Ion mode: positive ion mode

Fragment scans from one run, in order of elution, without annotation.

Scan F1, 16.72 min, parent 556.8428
| m/z | intensidad |
| :--- | :--- |
| 226.952 | 100 |
| 352.897 | 48 |
| 225.050 | 43 |
| 362.927 | 17 |
| 420.883 | 15 |
| 284.952 | 15 |
| 361.029 | 14 |
| 218.922 | 14 |
| 284.995 | 12 |
| 294.941 | 12 |
| 430.915 | 12 |
| 354.897 | 11 |
| 288.926 | 11 |
| 200.961 | 11 |
| 284.905 | 10 |
| 371.229 | 10 |
| 371.251 | 10 |
| 336.808 | 10 |

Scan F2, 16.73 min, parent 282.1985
| m/z | intensidad |
| :--- | :--- |
| 280.098 | 100 |
| 250.179 | 63 |
| 220.060 | 46 |
| 216.918 | 34 |
| 220.075 | 32 |
| 203.060 | 30 |
| 225.053 | 29 |
| 213.077 | 22 |
| 197.034 | 19 |
| 250.205 | 19 |
| 221.081 | 18 |
| 234.228 | 18 |
| 280.118 | 18 |
| 224.130 | 17 |
| 229.093 | 16 |
| 237.100 | 16 |
| 195.122 | 15 |
| 196.976 | 15 |

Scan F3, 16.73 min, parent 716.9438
| m/z | intensidad |
| :--- | :--- |
| 226.951 | 100 |
| 242.926 | 22 |
| 361.024 | 18 |
| 225.050 | 14 |
| 362.938 | 12 |
| 198.958 | 11 |
| 430.902 | 9 |
| 430.915 | 9 |
| 406.953 | 8 |
| 423.399 | 8 |
| 446.888 | 7 |
| 231.208 | 7 |
| 408.910 | 7 |
| 218.919 | 7 |
| 432.834 | 7 |
| 672.995 | 6 |
| 220.928 | 6 |
| 220.938 | 6 |

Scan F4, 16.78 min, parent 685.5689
| m/z | intensidad |
| :--- | :--- |
| 226.949 | 100 |
| 200.952 | 29 |
| 225.049 | 28 |
| 362.930 | 25 |
| 430.905 | 23 |
| 430.920 | 21 |
| 361.029 | 18 |
| 267.103 | 13 |
| 683.580 | 13 |
| 227.952 | 13 |
| 343.126 | 11 |
| 394.898 | 11 |
| 394.882 | 11 |
| 472.911 | 11 |
| 434.027 | 11 |
| 247.037 | 10 |
| 356.908 | 10 |
| 382.995 | 10 |

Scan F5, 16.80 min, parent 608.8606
| m/z | intensidad |
| :--- | :--- |
| 336.930 | 100 |
| 225.052 | 74 |
| 404.917 | 67 |
| 200.953 | 54 |
| 472.903 | 50 |
| 226.952 | 48 |
| 361.021 | 26 |
| 362.925 | 24 |
| 336.969 | 20 |
| 430.910 | 19 |
| 405.910 | 16 |
| 257.245 | 14 |
| 513.985 | 13 |
| 362.039 | 13 |
| 540.887 | 11 |
| 309.280 | 11 |
| 346.892 | 11 |
| 412.976 | 11 |

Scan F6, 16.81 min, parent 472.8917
| m/z | intensidad |
| :--- | :--- |
| 200.952 | 100 |
| 226.950 | 59 |
| 294.915 | 39 |
| 336.922 | 25 |
| 225.059 | 24 |
| 216.922 | 20 |
| 200.976 | 14 |
| 471.333 | 14 |
| 294.926 | 13 |
| 295.919 | 13 |
| 379.030 | 13 |
| 200.904 | 12 |
| 227.955 | 12 |
| 268.963 | 12 |
| 361.032 | 12 |
| 330.804 | 11 |
| 339.158 | 10 |
| 201.045 | 10 |

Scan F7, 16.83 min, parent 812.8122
| m/z | intensidad |
| :--- | :--- |
| 226.952 | 100 |
| 200.952 | 24 |
| 362.930 | 20 |
| 430.913 | 19 |
| 608.870 | 18 |
| 609.883 | 13 |
| 226.977 | 10 |
| 298.973 | 10 |
| 294.931 | 10 |
| 243.943 | 9 |
| 540.877 | 9 |
| 578.933 | 9 |
| 707.740 | 9 |
| 336.916 | 9 |
| 216.922 | 9 |
| 225.061 | 9 |
| 488.911 | 9 |
| 498.909 | 9 |

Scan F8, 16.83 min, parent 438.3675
| m/z | intensidad |
| :--- | :--- |
| 239.148 | 100 |
| 242.965 | 23 |
| 325.008 | 18 |
| 232.909 | 16 |
| 239.171 | 16 |
| 303.027 | 15 |
| 226.953 | 14 |
| 264.956 | 12 |
| 259.168 | 11 |
| 348.150 | 11 |
| 316.966 | 10 |
| 326.029 | 10 |
| 199.126 | 10 |
| 219.155 | 9 |
| 240.160 | 9 |
| 387.980 | 9 |
| 220.940 | 9 |
| 257.151 | 9 |

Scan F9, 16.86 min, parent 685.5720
| m/z | intensidad |
| :--- | :--- |
| 226.952 | 100 |
| 225.052 | 27 |
| 430.916 | 21 |
| 216.924 | 12 |
| 414.952 | 12 |
| 387.985 | 11 |
| 361.025 | 11 |
| 615.225 | 10 |
| 288.925 | 9 |
| 362.914 | 9 |
| 414.976 | 9 |
| 497.018 | 8 |
| 398.833 | 8 |
| 466.814 | 8 |
| 262.913 | 7 |
| 566.891 | 7 |
| 241.021 | 7 |
| 386.382 | 7 |

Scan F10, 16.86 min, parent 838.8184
| m/z | intensidad |
| :--- | :--- |
| 226.951 | 100 |
| 362.926 | 25 |
| 430.918 | 19 |
| 702.859 | 17 |
| 566.891 | 14 |
| 226.975 | 13 |
| 361.027 | 8 |
| 227.953 | 7 |
| 216.922 | 7 |
| 363.926 | 7 |
| 294.934 | 6 |
| 498.904 | 6 |
| 564.991 | 5 |
| 198.957 | 5 |
| 226.991 | 4 |
| 203.083 | 4 |
| 693.762 | 4 |
| 242.923 | 4 |

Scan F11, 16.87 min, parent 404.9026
| m/z | intensidad |
| :--- | :--- |
| 200.949 | 100 |
| 267.098 | 16 |
| 311.044 | 15 |
| 225.059 | 14 |
| 304.804 | 13 |
| 305.933 | 13 |
| 347.990 | 13 |
| 226.946 | 12 |
| 330.884 | 12 |
| 202.989 | 12 |
| 267.923 | 12 |
| 379.327 | 12 |
| 200.986 | 11 |
| 243.137 | 11 |
| 348.851 | 11 |
| 202.965 | 11 |
| 205.080 | 11 |
| 216.949 | 11 |

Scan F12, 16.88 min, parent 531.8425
| m/z | intensidad |
| :--- | :--- |
| 226.951 | 100 |
| 336.804 | 68 |
| 225.050 | 67 |
| 226.971 | 45 |
| 361.030 | 36 |
| 308.887 | 33 |
| 265.044 | 27 |
| 337.815 | 27 |
| 398.832 | 22 |
| 225.066 | 22 |
| 314.812 | 22 |
| 471.787 | 20 |
| 394.886 | 20 |
| 226.052 | 20 |
| 227.051 | 19 |
| 327.025 | 19 |
| 362.933 | 18 |
| 489.792 | 17 |

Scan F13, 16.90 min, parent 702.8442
| m/z | intensidad |
| :--- | :--- |
| 226.952 | 100 |
| 430.915 | 81 |
| 498.903 | 29 |
| 362.929 | 23 |
| 225.052 | 16 |
| 430.942 | 11 |
| 361.022 | 10 |
| 293.042 | 9 |
| 566.886 | 8 |
| 431.915 | 7 |
| 216.924 | 7 |
| 226.054 | 7 |
| 267.923 | 6 |
| 227.949 | 5 |
| 412.979 | 5 |
| 668.906 | 4 |
| 241.029 | 4 |
| 294.939 | 4 |

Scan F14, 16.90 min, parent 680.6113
| m/z | intensidad |
| :--- | :--- |
| 383.368 | 100 |
| 384.372 | 36 |
| 226.952 | 26 |
| 203.180 | 9 |
| 200.953 | 9 |
| 430.918 | 8 |
| 301.286 | 8 |
| 383.398 | 8 |
| 315.303 | 7 |
| 383.412 | 7 |
| 215.180 | 6 |
| 663.456 | 6 |
| 281.246 | 6 |
| 316.307 | 6 |
| 220.935 | 6 |
| 381.351 | 5 |
| 257.224 | 5 |
| 663.615 | 5 |

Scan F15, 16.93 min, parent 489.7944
| m/z | intensidad |
| :--- | :--- |
| 226.953 | 100 |
| 288.922 | 37 |
| 216.926 | 35 |
| 225.056 | 26 |
| 216.942 | 16 |
| 293.042 | 16 |
| 218.916 | 11 |
| 285.012 | 11 |
| 225.045 | 11 |
| 227.959 | 10 |
| 352.894 | 10 |
| 199.104 | 9 |
| 361.028 | 9 |
| 432.779 | 9 |
| 264.963 | 8 |
| 271.092 | 8 |
| 290.791 | 8 |
| 352.155 | 7 |

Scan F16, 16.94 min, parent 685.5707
| m/z | intensidad |
| :--- | :--- |
| 226.951 | 100 |
| 225.052 | 42 |
| 362.928 | 31 |
| 216.924 | 30 |
| 200.952 | 27 |
| 430.916 | 23 |
| 656.139 | 17 |
| 384.366 | 17 |
| 384.383 | 16 |
| 416.870 | 14 |
| 255.230 | 12 |
| 242.925 | 12 |
| 372.889 | 12 |
| 226.060 | 12 |
| 265.049 | 11 |
| 226.984 | 11 |
| 334.931 | 11 |
| 335.034 | 11 |

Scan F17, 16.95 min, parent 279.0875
| m/z | intensidad |
| :--- | :--- |
| 201.047 | 100 |
| 219.061 | 44 |
| 205.010 | 19 |
| 202.999 | 17 |
| 203.069 | 17 |
| 220.061 | 16 |
| 233.150 | 13 |
| 195.918 | 12 |
| 198.133 | 12 |
| 219.094 | 12 |
| 236.038 | 11 |
| 243.156 | 11 |
| 210.875 | 11 |
| 237.907 | 10 |
| 203.876 | 10 |
| 242.076 | 10 |
| 202.053 | 9 |
| 251.925 | 9 |

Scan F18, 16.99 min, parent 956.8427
| m/z | intensidad |
| :--- | :--- |
| 659.601 | 100 |
| 599.507 | 82 |
| 226.951 | 78 |
| 660.604 | 45 |
| 263.237 | 23 |
| 600.514 | 21 |
| 242.924 | 16 |
| 661.597 | 12 |
| 362.923 | 12 |
| 216.919 | 12 |
| 225.053 | 11 |
| 430.912 | 11 |
| 661.588 | 10 |
| 659.636 | 8 |
| 661.604 | 8 |
| 288.923 | 7 |
| 227.954 | 7 |
| 601.515 | 7 |

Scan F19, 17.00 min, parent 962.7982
| m/z | intensidad |
| :--- | :--- |
| 226.950 | 100 |
| 430.910 | 19 |
| 242.925 | 15 |
| 681.580 | 13 |
| 621.491 | 11 |
| 363.923 | 10 |
| 225.056 | 10 |
| 362.921 | 10 |
| 431.930 | 8 |
| 431.899 | 7 |
| 659.595 | 7 |
| 660.590 | 7 |
| 599.486 | 6 |
| 198.954 | 6 |
| 600.499 | 6 |
| 216.919 | 6 |
| 218.921 | 6 |
| 625.865 | 6 |

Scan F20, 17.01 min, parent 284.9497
| m/z | intensidad |
| :--- | :--- |
| 225.057 | 100 |
| 245.139 | 89 |
| 227.163 | 55 |
| 197.068 | 51 |
| 250.253 | 51 |
| 257.232 | 51 |
| 231.107 | 49 |
| 205.154 | 47 |
| 252.131 | 45 |
| 269.247 | 42 |
| 218.915 | 40 |
| 210.124 | 33 |
| 241.105 | 33 |
| 282.272 | 27 |
| 245.120 | 22 |
| 262.903 | 22 |
| 251.182 | 18 |

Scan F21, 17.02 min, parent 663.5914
| m/z | intensidad |
| :--- | :--- |
| 226.952 | 100 |
| 225.053 | 24 |
| 430.909 | 17 |
| 200.951 | 14 |
| 226.054 | 14 |
| 425.901 | 13 |
| 247.021 | 10 |
| 218.917 | 10 |
| 402.917 | 10 |
| 496.998 | 9 |
| 612.832 | 9 |
| 486.996 | 9 |
| 488.874 | 9 |
| 273.945 | 8 |
| 592.927 | 8 |
| 564.998 | 8 |
| 387.986 | 8 |
| 598.849 | 8 |

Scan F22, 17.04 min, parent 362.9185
| m/z | intensidad |
| :--- | :--- |
| 226.951 | 100 |
| 225.053 | 31 |
| 226.967 | 19 |
| 225.070 | 17 |
| 226.059 | 15 |
| 323.951 | 11 |
| 276.877 | 8 |
| 327.296 | 7 |
| 323.183 | 7 |
| 227.054 | 6 |
| 303.891 | 6 |
| 225.884 | 6 |
| 303.030 | 6 |
| 206.888 | 6 |
| 246.954 | 6 |
| 198.108 | 5 |
| 217.018 | 5 |
| 277.917 | 5 |

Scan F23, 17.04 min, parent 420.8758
| m/z | intensidad |
| :--- | :--- |
| 226.951 | 100 |
| 216.917 | 53 |
| 216.933 | 46 |
| 225.049 | 34 |
| 239.150 | 28 |
| 322.971 | 17 |
| 218.924 | 17 |
| 380.065 | 16 |
| 296.149 | 14 |
| 200.960 | 13 |
| 225.921 | 13 |
| 232.907 | 13 |
| 195.098 | 13 |
| 217.007 | 12 |
| 418.167 | 12 |
| 226.980 | 12 |
| 235.925 | 11 |
| 288.915 | 11 |

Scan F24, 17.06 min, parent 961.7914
| m/z | intensidad |
| :--- | :--- |
| 226.950 | 100 |
| 362.920 | 12 |
| 216.930 | 11 |
| 200.951 | 10 |
| 227.962 | 9 |
| 242.929 | 8 |
| 293.040 | 8 |
| 361.030 | 8 |
| 374.882 | 7 |
| 362.019 | 6 |
| 498.896 | 6 |
| 566.883 | 6 |
| 660.590 | 6 |
| 481.844 | 6 |
| 430.936 | 6 |
| 557.849 | 5 |
| 226.981 | 5 |
| 272.940 | 5 |

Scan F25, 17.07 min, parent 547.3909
| m/z | intensidad |
| :--- | :--- |
| 305.137 | 100 |
| 226.949 | 45 |
| 306.140 | 36 |
| 323.150 | 28 |
| 225.051 | 27 |
| 489.808 | 20 |
| 419.349 | 13 |
| 272.944 | 13 |
| 323.174 | 11 |
| 522.063 | 9 |
| 361.029 | 9 |
| 318.792 | 9 |
| 398.835 | 8 |
| 426.797 | 8 |
| 479.235 | 8 |
| 211.028 | 8 |
| 247.032 | 7 |
| 198.951 | 7 |

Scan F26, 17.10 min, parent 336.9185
| m/z | intensidad |
| :--- | :--- |
| 225.053 | 100 |
| 253.868 | 43 |
| 267.111 | 39 |
| 245.120 | 38 |
| 263.076 | 31 |
| 226.045 | 27 |
| 268.106 | 24 |
| 254.888 | 23 |
| 254.248 | 23 |
| 275.144 | 21 |
| 200.895 | 20 |
| 321.322 | 20 |
| 200.951 | 19 |
| 257.222 | 19 |
| 283.003 | 19 |
| 335.150 | 19 |
| 261.257 | 18 |
| 286.879 | 18 |

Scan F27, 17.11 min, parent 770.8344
| m/z | intensidad |
| :--- | :--- |
| 226.952 | 100 |
| 430.917 | 23 |
| 362.928 | 16 |
| 225.050 | 15 |
| 498.905 | 15 |
| 294.936 | 14 |
| 293.045 | 11 |
| 634.869 | 9 |
| 566.880 | 9 |
| 566.899 | 8 |
| 702.862 | 7 |
| 361.027 | 7 |
| 216.925 | 6 |
| 300.904 | 5 |
| 334.920 | 5 |
| 200.951 | 5 |
| 227.946 | 5 |
| 499.904 | 5 |

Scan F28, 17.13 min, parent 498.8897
| m/z | intensidad |
| :--- | :--- |
| 226.952 | 100 |
| 225.054 | 24 |
| 362.928 | 13 |
| 294.936 | 9 |
| 361.028 | 8 |
| 284.175 | 4 |
| 293.045 | 3 |
| 227.004 | 3 |
| 227.955 | 2 |
| 227.062 | 2 |
| 227.051 | 2 |
| 226.058 | 2 |
| 361.013 | 2 |
| 303.891 | 2 |
| 430.160 | 2 |
| 280.901 | 2 |
| 421.027 | 2 |
| 225.076 | 2 |

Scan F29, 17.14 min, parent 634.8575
| m/z | intensidad |
| :--- | :--- |
| 226.953 | 100 |
| 362.927 | 71 |
| 430.911 | 54 |
| 225.052 | 36 |
| 361.028 | 20 |
| 431.917 | 10 |
| 498.897 | 9 |
| 227.956 | 9 |
| 496.998 | 8 |
| 565.986 | 8 |
| 265.046 | 7 |
| 498.876 | 7 |
| 430.958 | 5 |
| 430.953 | 5 |
| 250.894 | 5 |
| 294.939 | 5 |
| 363.039 | 5 |
| 498.953 | 4 |

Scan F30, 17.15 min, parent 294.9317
| m/z | intensidad |
| :--- | :--- |
| 226.951 | 100 |
| 225.052 | 40 |
| 226.076 | 17 |
| 203.074 | 13 |
| 203.090 | 10 |
| 234.941 | 8 |
| 201.164 | 8 |
| 202.103 | 8 |
| 237.157 | 8 |
| 222.860 | 7 |
| 277.228 | 7 |
| 194.937 | 6 |
| 283.090 | 6 |
| 253.002 | 6 |
| 292.014 | 6 |
| 225.068 | 6 |
| 227.057 | 6 |
| 263.089 | 5 |

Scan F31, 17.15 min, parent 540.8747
| m/z | intensidad |
| :--- | :--- |
| 336.927 | 100 |
| 200.953 | 69 |
| 226.950 | 56 |
| 404.924 | 24 |
| 327.204 | 16 |
| 336.961 | 15 |
| 328.210 | 14 |
| 361.025 | 12 |
| 403.066 | 10 |
| 327.188 | 10 |
| 470.999 | 10 |
| 327.019 | 9 |
| 200.981 | 9 |
| 514.095 | 8 |
| 472.902 | 8 |
| 224.927 | 8 |
| 247.033 | 8 |
| 407.022 | 7 |

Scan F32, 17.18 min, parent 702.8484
| m/z | intensidad |
| :--- | :--- |
| 226.951 | 100 |
| 430.917 | 58 |
| 362.929 | 28 |
| 225.050 | 19 |
| 226.980 | 14 |
| 361.026 | 13 |
| 498.900 | 9 |
| 225.068 | 9 |
| 227.959 | 9 |
| 226.060 | 7 |
| 566.891 | 7 |
| 430.941 | 7 |
| 431.921 | 6 |
| 564.987 | 6 |
| 227.963 | 5 |
| 294.941 | 5 |
| 227.955 | 4 |
| 451.005 | 4 |

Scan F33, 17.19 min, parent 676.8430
| m/z | intensidad |
| :--- | :--- |
| 226.952 | 100 |
| 200.955 | 37 |
| 225.051 | 32 |
| 404.918 | 21 |
| 663.444 | 19 |
| 383.368 | 18 |
| 336.924 | 16 |
| 472.890 | 14 |
| 216.921 | 13 |
| 564.982 | 11 |
| 430.906 | 10 |
| 362.932 | 10 |
| 420.903 | 10 |
| 326.897 | 10 |
| 384.379 | 10 |
| 304.933 | 10 |
| 306.904 | 9 |
| 267.097 | 9 |

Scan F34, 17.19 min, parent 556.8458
| m/z | intensidad |
| :--- | :--- |
| 226.951 | 100 |
| 225.056 | 52 |
| 352.907 | 43 |
| 200.951 | 43 |
| 361.028 | 28 |
| 371.228 | 22 |
| 216.919 | 22 |
| 226.975 | 18 |
| 216.924 | 17 |
| 444.983 | 16 |
| 294.936 | 15 |
| 216.914 | 13 |
| 327.021 | 12 |
| 336.809 | 11 |
| 420.877 | 11 |
| 352.930 | 9 |
| 267.103 | 9 |
| 352.877 | 9 |

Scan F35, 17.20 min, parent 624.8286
| m/z | intensidad |
| :--- | :--- |
| 226.949 | 100 |
| 225.052 | 54 |
| 352.898 | 47 |
| 216.923 | 41 |
| 361.028 | 41 |
| 430.914 | 32 |
| 420.885 | 28 |
| 265.039 | 23 |
| 293.039 | 21 |
| 336.928 | 18 |
| 200.956 | 18 |
| 354.894 | 16 |
| 362.936 | 14 |
| 226.971 | 14 |
| 304.974 | 13 |
| 462.927 | 13 |
| 434.944 | 13 |
| 327.016 | 13 |

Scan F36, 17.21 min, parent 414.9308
| m/z | intensidad |
| :--- | :--- |
| 226.949 | 100 |
| 413.265 | 45 |
| 225.055 | 32 |
| 387.984 | 30 |
| 228.962 | 21 |
| 278.895 | 17 |
| 388.028 | 13 |
| 413.384 | 13 |
| 225.075 | 12 |
| 262.880 | 12 |
| 344.908 | 11 |
| 204.932 | 11 |
| 280.910 | 10 |
| 300.942 | 10 |
| 351.084 | 10 |
| 227.989 | 10 |
| 278.182 | 10 |
| 285.198 | 10 |

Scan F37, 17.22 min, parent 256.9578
| m/z | intensidad |
| :--- | :--- |
| 208.118 | 100 |
| 215.140 | 92 |
| 195.049 | 78 |
| 240.098 | 78 |
| 197.081 | 72 |
| 223.109 | 69 |
| 241.126 | 67 |
| 223.209 | 64 |
| 197.008 | 61 |
| 223.090 | 61 |
| 215.169 | 56 |
| 225.075 | 47 |
| 200.064 | 33 |
| 254.839 | 31 |
| 235.805 | 28 |

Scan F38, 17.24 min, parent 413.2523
| m/z | intensidad |
| :--- | :--- |
| 226.952 | 100 |
| 345.072 | 48 |
| 225.058 | 41 |
| 413.251 | 38 |
| 208.947 | 36 |
| 269.020 | 31 |
| 347.074 | 31 |
| 211.011 | 31 |
| 218.918 | 31 |
| 327.067 | 30 |
| 278.900 | 28 |
| 301.148 | 27 |
| 387.982 | 25 |
| 284.787 | 25 |
| 347.068 | 21 |
| 364.183 | 21 |
| 227.124 | 21 |
| 294.923 | 20 |

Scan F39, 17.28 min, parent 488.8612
| m/z | intensidad |
| :--- | :--- |
| 226.950 | 100 |
| 216.921 | 66 |
| 225.054 | 31 |
| 284.998 | 20 |
| 198.956 | 20 |
| 226.978 | 17 |
| 216.937 | 14 |
| 336.927 | 14 |
| 282.896 | 14 |
| 333.038 | 14 |
| 225.073 | 13 |
| 281.908 | 12 |
| 372.914 | 12 |
| 218.946 | 11 |
| 282.972 | 11 |
| 331.929 | 11 |
| 249.073 | 10 |
| 362.966 | 10 |

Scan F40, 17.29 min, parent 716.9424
| m/z | intensidad |
| :--- | :--- |
| 226.952 | 100 |
| 225.052 | 22 |
| 200.950 | 12 |
| 430.905 | 12 |
| 648.975 | 11 |
| 362.927 | 11 |
| 294.935 | 11 |
| 250.992 | 10 |
| 198.955 | 10 |
| 514.883 | 9 |
| 498.893 | 8 |
| 430.914 | 8 |
| 242.929 | 8 |
| 294.930 | 8 |
| 472.333 | 8 |
| 243.941 | 7 |
| 442.939 | 7 |
| 508.986 | 6 |

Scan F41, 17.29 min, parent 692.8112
| m/z | intensidad |
| :--- | :--- |
| 226.951 | 100 |
| 225.057 | 30 |
| 430.914 | 22 |
| 361.028 | 17 |
| 226.972 | 15 |
| 362.926 | 15 |
| 420.902 | 14 |
| 488.870 | 14 |
| 200.954 | 13 |
| 216.929 | 13 |
| 336.931 | 12 |
| 430.935 | 9 |
| 352.893 | 9 |
| 490.857 | 8 |
| 288.919 | 8 |
| 362.908 | 8 |
| 242.931 | 8 |
| 420.961 | 8 |

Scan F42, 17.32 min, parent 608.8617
| m/z | intensidad |
| :--- | :--- |
| 336.928 | 100 |
| 226.952 | 93 |
| 200.954 | 73 |
| 404.917 | 68 |
| 225.054 | 45 |
| 430.909 | 19 |
| 226.983 | 15 |
| 198.961 | 15 |
| 315.021 | 14 |
| 430.917 | 14 |
| 361.028 | 13 |
| 435.922 | 13 |
| 200.973 | 11 |
| 472.900 | 11 |
| 284.998 | 10 |
| 284.009 | 9 |
| 407.022 | 9 |
| 270.983 | 9 |

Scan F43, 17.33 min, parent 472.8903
| m/z | intensidad |
| :--- | :--- |
| 200.954 | 100 |
| 226.951 | 31 |
| 336.925 | 26 |
| 294.917 | 21 |
| 225.049 | 17 |
| 311.037 | 12 |
| 225.059 | 11 |
| 226.893 | 11 |
| 232.911 | 9 |
| 293.030 | 8 |
| 379.033 | 8 |
| 310.924 | 8 |
| 278.902 | 6 |
| 257.220 | 6 |
| 313.812 | 5 |
| 326.950 | 5 |
| 218.881 | 5 |
| 407.054 | 5 |

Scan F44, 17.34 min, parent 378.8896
| m/z | intensidad |
| :--- | :--- |
| 337.973 | 100 |
| 226.953 | 42 |
| 254.887 | 30 |
| 195.123 | 29 |
| 225.055 | 27 |
| 251.048 | 23 |
| 296.937 | 22 |
| 240.911 | 21 |
| 347.227 | 21 |
| 201.864 | 21 |
| 218.866 | 19 |
| 295.929 | 17 |
| 195.105 | 16 |
| 344.112 | 16 |
| 242.922 | 15 |
| 289.991 | 15 |
| 362.331 | 15 |
| 236.869 | 14 |

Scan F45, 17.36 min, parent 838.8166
| m/z | intensidad |
| :--- | :--- |
| 226.952 | 100 |
| 566.897 | 19 |
| 362.921 | 17 |
| 430.911 | 15 |
| 702.868 | 9 |
| 227.953 | 8 |
| 225.049 | 6 |
| 216.925 | 5 |
| 770.851 | 5 |
| 200.953 | 5 |
| 488.872 | 5 |
| 634.880 | 4 |
| 198.953 | 4 |
| 242.923 | 4 |
| 567.887 | 4 |
| 336.923 | 4 |
| 312.898 | 4 |
| 362.965 | 4 |

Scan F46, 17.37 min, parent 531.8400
| m/z | intensidad |
| :--- | :--- |
| 226.950 | 100 |
| 225.053 | 45 |
| 471.796 | 45 |
| 489.803 | 38 |
| 361.033 | 37 |
| 288.917 | 35 |
| 394.888 | 29 |
| 318.796 | 29 |
| 216.928 | 26 |
| 198.958 | 22 |
| 336.927 | 20 |
| 326.901 | 19 |
| 265.054 | 18 |
| 485.844 | 18 |
| 330.917 | 17 |
| 216.923 | 17 |
| 329.211 | 16 |
| 435.385 | 16 |

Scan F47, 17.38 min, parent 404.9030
| m/z | intensidad |
| :--- | :--- |
| 200.953 | 100 |
| 267.100 | 22 |
| 195.117 | 22 |
| 218.916 | 17 |
| 225.057 | 16 |
| 339.036 | 15 |
| 222.965 | 15 |
| 290.194 | 11 |
| 336.903 | 11 |
| 267.960 | 11 |
| 295.228 | 11 |
| 365.988 | 11 |
| 347.999 | 10 |
| 363.258 | 10 |
| 216.874 | 10 |
| 237.879 | 10 |
| 249.919 | 10 |
| 325.145 | 10 |

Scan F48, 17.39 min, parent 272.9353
| m/z | intensidad |
| :--- | :--- |
| 225.054 | 100 |
| 226.057 | 25 |
| 219.153 | 22 |
| 225.038 | 17 |
| 237.194 | 17 |
| 218.091 | 16 |
| 229.086 | 16 |
| 240.094 | 15 |
| 256.273 | 14 |
| 256.320 | 14 |
| 204.066 | 13 |
| 205.089 | 12 |
| 207.099 | 12 |
| 214.942 | 12 |
| 215.007 | 12 |
| 227.100 | 11 |
| 236.120 | 11 |
| 237.230 | 11 |

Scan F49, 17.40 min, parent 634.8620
| m/z | intensidad |
| :--- | :--- |
| 226.952 | 100 |
| 430.913 | 73 |
| 362.927 | 72 |
| 225.053 | 41 |
| 361.032 | 15 |
| 498.895 | 9 |
| 200.951 | 9 |
| 294.938 | 9 |
| 431.919 | 9 |
| 362.967 | 8 |
| 498.911 | 8 |
| 227.956 | 6 |
| 429.017 | 6 |
| 457.891 | 6 |
| 216.922 | 6 |
| 430.958 | 5 |
| 362.028 | 5 |
| 315.018 | 4 |

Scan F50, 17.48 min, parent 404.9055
| m/z | intensidad |
| :--- | :--- |
| 200.952 | 100 |
| 225.054 | 41 |
| 216.922 | 38 |
| 216.932 | 34 |
| 379.036 | 34 |
| 403.307 | 28 |
| 200.970 | 26 |
| 195.139 | 23 |
| 267.104 | 19 |
| 357.044 | 19 |
| 344.996 | 19 |
| 197.019 | 18 |
| 286.923 | 18 |
| 233.157 | 17 |
| 268.871 | 17 |
| 299.252 | 17 |
| 371.370 | 17 |
| 209.900 | 17 |

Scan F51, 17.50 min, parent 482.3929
| m/z | intensidad |
| :--- | :--- |
| 226.951 | 100 |
| 283.183 | 54 |
| 288.923 | 18 |
| 278.892 | 17 |
| 216.917 | 16 |
| 336.917 | 16 |
| 225.047 | 15 |
| 280.895 | 15 |
| 379.805 | 15 |
| 345.078 | 14 |
| 284.180 | 13 |
| 345.061 | 11 |
| 227.008 | 11 |
| 243.020 | 10 |
| 300.894 | 9 |
| 307.926 | 9 |
| 309.044 | 9 |
| 318.808 | 9 |

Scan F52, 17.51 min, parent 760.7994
| m/z | intensidad |
| :--- | :--- |
| 226.951 | 100 |
| 362.925 | 36 |
| 225.052 | 26 |
| 216.923 | 22 |
| 352.902 | 12 |
| 200.955 | 11 |
| 226.981 | 11 |
| 227.003 | 11 |
| 218.920 | 9 |
| 626.854 | 9 |
| 346.052 | 8 |
| 488.863 | 8 |
| 420.924 | 8 |
| 430.923 | 8 |
| 318.962 | 8 |
| 540.880 | 7 |
| 402.921 | 7 |
| 272.942 | 7 |

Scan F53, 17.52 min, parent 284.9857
| m/z | intensidad |
| :--- | :--- |
| 207.174 | 100 |
| 223.127 | 91 |
| 241.081 | 81 |
| 231.204 | 74 |
| 197.032 | 70 |
| 257.134 | 67 |
| 250.174 | 65 |
| 243.951 | 63 |
| 243.963 | 63 |
| 245.129 | 60 |
| 239.108 | 56 |
| 241.160 | 56 |
| 251.172 | 56 |
| 283.077 | 56 |
| 283.209 | 53 |
| 207.104 | 51 |
| 225.054 | 51 |
| 282.102 | 51 |

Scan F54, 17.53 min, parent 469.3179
| m/z | intensidad |
| :--- | :--- |
| 200.948 | 100 |
| 245.116 | 92 |
| 226.953 | 67 |
| 283.181 | 67 |
| 283.197 | 39 |
| 200.962 | 34 |
| 194.937 | 27 |
| 294.923 | 26 |
| 203.066 | 24 |
| 344.977 | 21 |
| 204.977 | 19 |
| 234.892 | 19 |
| 283.157 | 19 |
| 362.931 | 17 |
| 386.901 | 17 |
| 406.961 | 17 |
| 297.246 | 16 |
| 453.342 | 16 |

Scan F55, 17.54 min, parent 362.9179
| m/z | intensidad |
| :--- | :--- |
| 226.951 | 100 |
| 225.054 | 38 |
| 226.969 | 18 |
| 226.982 | 14 |
| 226.069 | 13 |
| 239.184 | 9 |
| 249.961 | 9 |
| 249.095 | 9 |
| 209.893 | 8 |
| 243.182 | 8 |
| 243.882 | 8 |
| 254.868 | 8 |
| 290.904 | 8 |
| 300.981 | 8 |
| 339.970 | 8 |
| 225.075 | 7 |
| 293.961 | 7 |
| 318.907 | 7 |

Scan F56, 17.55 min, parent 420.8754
| m/z | intensidad |
| :--- | :--- |
| 216.923 | 100 |
| 226.951 | 100 |
| 218.922 | 28 |
| 225.053 | 20 |
| 225.066 | 18 |
| 419.243 | 18 |
| 217.032 | 16 |
| 345.987 | 14 |
| 226.049 | 12 |
| 284.922 | 12 |
| 354.889 | 12 |
| 301.143 | 11 |
| 199.150 | 10 |
| 394.076 | 10 |
| 330.917 | 10 |
| 282.977 | 9 |
| 342.988 | 9 |
| 393.927 | 9 |

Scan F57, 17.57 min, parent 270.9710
| m/z | intensidad |
| :--- | :--- |
| 225.054 | 100 |
| 251.190 | 13 |
| 223.109 | 10 |
| 210.051 | 9 |
| 208.070 | 9 |
| 205.187 | 9 |
| 207.057 | 9 |
| 208.981 | 9 |
| 213.045 | 9 |
| 219.098 | 9 |
| 226.160 | 9 |
| 251.859 | 7 |
| 254.211 | 7 |
| 201.162 | 7 |
| 226.052 | 7 |
| 256.293 | 7 |
| 205.075 | 6 |
| 205.036 | 5 |

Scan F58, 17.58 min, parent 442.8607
| m/z | intensidad |
| :--- | :--- |
| 238.909 | 100 |
| 306.894 | 98 |
| 441.307 | 52 |
| 346.981 | 48 |
| 226.947 | 40 |
| 357.142 | 38 |
| 414.975 | 37 |
| 441.291 | 32 |
| 240.929 | 29 |
| 320.941 | 28 |
| 219.119 | 25 |
| 198.975 | 24 |
| 316.962 | 23 |
| 306.911 | 23 |
| 361.242 | 23 |
| 415.985 | 23 |
| 335.262 | 22 |
| 225.057 | 21 |

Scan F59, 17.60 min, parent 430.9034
| m/z | intensidad |
| :--- | :--- |
| 226.951 | 100 |
| 225.054 | 17 |
| 226.975 | 10 |
| 227.958 | 3 |
| 361.028 | 3 |
| 293.045 | 2 |
| 362.924 | 2 |
| 294.949 | 2 |
| 361.064 | 1 |
| 225.084 | 1 |
| 387.984 | 1 |
| 429.169 | 1 |
| 392.224 | 1 |
| 227.040 | 1 |
| 216.958 | 1 |

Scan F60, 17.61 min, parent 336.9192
| m/z | intensidad |
| :--- | :--- |
| 245.121 | 100 |
| 225.051 | 63 |
| 295.896 | 31 |
| 200.979 | 23 |
| 195.064 | 20 |
| 218.906 | 20 |
| 255.982 | 20 |
| 329.051 | 20 |
| 197.133 | 18 |
| 261.257 | 18 |
| 285.136 | 18 |
| 197.191 | 17 |
| 210.066 | 17 |
| 226.103 | 17 |
| 234.943 | 17 |
| 281.054 | 17 |
| 252.951 | 17 |
| 311.050 | 17 |

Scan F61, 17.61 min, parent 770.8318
| m/z | intensidad |
| :--- | :--- |
| 226.953 | 100 |
| 362.921 | 15 |
| 226.972 | 14 |
| 361.033 | 14 |
| 362.932 | 11 |
| 430.916 | 11 |
| 225.049 | 9 |
| 498.898 | 9 |
| 634.879 | 8 |
| 294.941 | 8 |
| 361.014 | 7 |
| 566.895 | 6 |
| 336.936 | 5 |
| 216.923 | 5 |
| 227.951 | 5 |
| 200.949 | 5 |
| 497.008 | 4 |
| 567.886 | 4 |

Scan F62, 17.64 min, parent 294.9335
| m/z | intensidad |
| :--- | :--- |
| 225.054 | 100 |
| 226.954 | 96 |
| 203.074 | 51 |
| 226.054 | 26 |
| 227.051 | 21 |
| 239.236 | 18 |
| 225.075 | 14 |
| 203.103 | 11 |
| 252.893 | 10 |
| 276.230 | 10 |
| 256.891 | 9 |
| 236.076 | 9 |
| 238.145 | 9 |
| 269.951 | 8 |
| 205.075 | 8 |
| 249.056 | 8 |
| 264.162 | 8 |
| 235.911 | 7 |

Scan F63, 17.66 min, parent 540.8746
| m/z | intensidad |
| :--- | :--- |
| 336.926 | 100 |
| 200.954 | 82 |
| 226.951 | 74 |
| 327.202 | 49 |
| 404.913 | 28 |
| 225.055 | 25 |
| 225.050 | 25 |
| 330.843 | 24 |
| 352.896 | 20 |
| 403.072 | 19 |
| 270.976 | 18 |
| 267.101 | 16 |
| 268.945 | 16 |
| 265.053 | 12 |
| 379.026 | 11 |
| 430.921 | 11 |
| 335.022 | 10 |
| 236.874 | 9 |

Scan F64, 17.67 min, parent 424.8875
| m/z | intensidad |
| :--- | :--- |
| 245.117 | 100 |
| 203.072 | 14 |
| 288.923 | 12 |
| 239.150 | 12 |
| 246.119 | 11 |
| 220.935 | 7 |
| 263.131 | 4 |
| 218.918 | 3 |
| 246.142 | 3 |
| 245.158 | 3 |
| 247.114 | 3 |
| 204.067 | 2 |
| 286.135 | 2 |
| 226.945 | 2 |
| 409.267 | 2 |
| 263.159 | 2 |
| 216.922 | 2 |
| 241.222 | 1 |

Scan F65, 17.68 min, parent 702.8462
| m/z | intensidad |
| :--- | :--- |
| 226.951 | 100 |
| 430.910 | 51 |
| 362.928 | 25 |
| 225.051 | 15 |
| 226.972 | 9 |
| 361.025 | 8 |
| 498.892 | 8 |
| 498.912 | 6 |
| 566.892 | 6 |
| 294.932 | 6 |
| 227.955 | 5 |
| 564.982 | 5 |
| 294.947 | 5 |
| 226.991 | 4 |
| 431.920 | 3 |
| 242.923 | 3 |
| 315.027 | 3 |
| 634.879 | 3 |

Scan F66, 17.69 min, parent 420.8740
| m/z | intensidad |
| :--- | :--- |
| 239.151 | 100 |
| 216.924 | 99 |
| 225.052 | 71 |
| 226.948 | 70 |
| 226.958 | 37 |
| 419.335 | 30 |
| 218.918 | 29 |
| 322.965 | 26 |
| 324.930 | 25 |
| 310.009 | 24 |
| 242.190 | 21 |
| 216.962 | 20 |
| 217.079 | 20 |
| 218.960 | 20 |
| 245.117 | 20 |
| 353.889 | 20 |
| 198.972 | 19 |
| 258.173 | 19 |

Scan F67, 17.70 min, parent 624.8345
| m/z | intensidad |
| :--- | :--- |
| 226.954 | 100 |
| 225.054 | 48 |
| 420.886 | 26 |
| 352.899 | 19 |
| 362.921 | 17 |
| 430.911 | 16 |
| 487.882 | 13 |
| 361.037 | 12 |
| 216.924 | 11 |
| 232.904 | 8 |
| 293.042 | 8 |
| 198.959 | 8 |
| 395.002 | 8 |
| 227.004 | 8 |
| 560.958 | 7 |
| 430.932 | 7 |
| 218.919 | 7 |
| 242.923 | 7 |

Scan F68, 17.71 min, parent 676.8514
| m/z | intensidad |
| :--- | :--- |
| 226.951 | 100 |
| 200.953 | 43 |
| 472.902 | 25 |
| 404.913 | 19 |
| 216.922 | 15 |
| 225.054 | 14 |
| 540.893 | 13 |
| 362.920 | 12 |
| 495.256 | 10 |
| 361.020 | 10 |
| 430.910 | 9 |
| 336.914 | 9 |
| 379.031 | 9 |
| 374.957 | 9 |
| 267.038 | 8 |
| 564.972 | 8 |
| 472.924 | 8 |
| 311.042 | 7 |

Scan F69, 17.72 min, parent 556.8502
| m/z | intensidad |
| :--- | :--- |
| 226.954 | 100 |
| 216.924 | 55 |
| 225.057 | 39 |
| 371.227 | 32 |
| 352.895 | 27 |
| 284.955 | 22 |
| 420.875 | 22 |
| 294.939 | 21 |
| 362.920 | 20 |
| 286.954 | 19 |
| 200.949 | 18 |
| 203.071 | 17 |
| 362.932 | 16 |
| 361.023 | 14 |
| 420.893 | 14 |
| 327.012 | 13 |
| 227.958 | 12 |
| 392.963 | 12 |

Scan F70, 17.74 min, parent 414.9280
| m/z | intensidad |
| :--- | :--- |
| 226.951 | 100 |
| 413.260 | 40 |
| 387.990 | 30 |
| 216.928 | 27 |
| 345.076 | 22 |
| 301.142 | 11 |
| 303.142 | 10 |
| 279.907 | 10 |
| 245.146 | 9 |
| 288.041 | 9 |
| 311.050 | 9 |
| 262.930 | 8 |
| 388.061 | 8 |
| 302.138 | 8 |
| 318.959 | 8 |
| 324.260 | 8 |
| 381.243 | 8 |
| 208.958 | 8 |

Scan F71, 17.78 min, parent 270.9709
| m/z | intensidad |
| :--- | :--- |
| 225.052 | 100 |
| 208.103 | 16 |
| 220.226 | 16 |
| 225.080 | 16 |
| 218.928 | 16 |
| 203.072 | 15 |
| 207.099 | 14 |
| 209.127 | 14 |
| 203.885 | 13 |
| 207.174 | 13 |
| 219.214 | 13 |
| 237.190 | 13 |
| 233.229 | 12 |
| 209.140 | 12 |
| 221.158 | 12 |
| 204.005 | 11 |
| 230.872 | 11 |
| 212.132 | 11 |

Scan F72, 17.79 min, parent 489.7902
| m/z | intensidad |
| :--- | :--- |
| 226.953 | 100 |
| 216.926 | 46 |
| 198.952 | 22 |
| 288.921 | 22 |
| 200.952 | 19 |
| 225.053 | 19 |
| 352.905 | 18 |
| 218.919 | 11 |
| 285.002 | 11 |
| 362.930 | 10 |
| 356.915 | 9 |
| 423.007 | 8 |
| 217.928 | 8 |
| 487.105 | 7 |
| 338.921 | 7 |
| 390.843 | 7 |
| 293.044 | 6 |
| 310.189 | 6 |

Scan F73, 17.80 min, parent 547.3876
| m/z | intensidad |
| :--- | :--- |
| 305.139 | 100 |
| 226.951 | 41 |
| 323.147 | 26 |
| 225.052 | 20 |
| 306.146 | 12 |
| 489.800 | 7 |
| 305.186 | 7 |
| 272.941 | 7 |
| 522.057 | 7 |
| 265.043 | 6 |
| 522.075 | 6 |
| 345.075 | 5 |
| 220.938 | 5 |
| 288.911 | 5 |
| 479.249 | 5 |
| 242.923 | 4 |
| 471.802 | 4 |
| 244.924 | 4 |

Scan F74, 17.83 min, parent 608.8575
| m/z | intensidad |
| :--- | :--- |
| 226.953 | 100 |
| 404.915 | 95 |
| 336.929 | 85 |
| 225.048 | 50 |
| 472.900 | 42 |
| 200.951 | 41 |
| 225.057 | 36 |
| 430.917 | 24 |
| 288.920 | 19 |
| 337.929 | 15 |
| 405.959 | 15 |
| 216.925 | 15 |
| 333.000 | 13 |
| 226.059 | 12 |
| 475.122 | 12 |
| 226.984 | 11 |
| 398.834 | 11 |
| 405.920 | 10 |
